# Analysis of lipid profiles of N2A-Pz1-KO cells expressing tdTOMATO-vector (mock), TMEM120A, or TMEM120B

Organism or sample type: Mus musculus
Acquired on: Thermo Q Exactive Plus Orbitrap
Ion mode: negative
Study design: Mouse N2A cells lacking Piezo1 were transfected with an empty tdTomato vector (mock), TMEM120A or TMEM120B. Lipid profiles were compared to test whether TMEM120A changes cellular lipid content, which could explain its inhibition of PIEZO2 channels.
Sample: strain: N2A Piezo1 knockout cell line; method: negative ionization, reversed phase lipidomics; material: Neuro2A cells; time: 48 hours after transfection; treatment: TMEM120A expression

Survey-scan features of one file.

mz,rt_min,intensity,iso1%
284.258,11.58,1.2e5,-
623.573,11.58,1.2e5,-
794.557,11.58,1.1e5,-
294.252,11.58,1.1e5,-
318.228,11.58,6.6e4,-
455.316,11.58,6.0e4,-
1149.692,11.58,5.8e4,-
391.252,11.59,2.4e5,-
489.343,11.59,1.9e5,33
201.026,11.59,1.6e5,-
723.477,11.59,1.3e5,69
642.375,11.59,1.2e5,-
443.318,11.59,9.1e4,-
341.204,11.59,6.6e4,-
393.320,11.59,6.1e4,-
328.257,11.59,4.5e4,-
343.272,11.60,1.6e5,-
587.504,11.60,1.4e5,50
496.437,11.60,8.7e4,-
498.970,11.60,8.0e4,-
435.259,11.60,7.3e4,-
448.229,11.60,7.2e4,-
837.573,11.60,6.4e4,-
510.229,11.60,6.4e4,-
306.045,11.60,6.2e4,-
239.034,11.60,5.8e4,-
410.276,11.61,2.2e5,-
401.289,11.61,1.5e5,28
282.100,11.61,5.5e4,-
317.225,11.62,2.8e5,-
419.283,11.62,1.3e5,-
401.236,11.62,9.6e4,-
609.487,11.62,9.4e4,-
750.498,11.62,7.2e4,-
371.328,11.62,2.7e5,-
836.569,11.62,1.4e5,-
379.225,11.62,1.4e5,-
429.321,11.62,1.0e5,-
1056.539,11.62,1.0e5,-
346.265,11.62,9.2e4,-
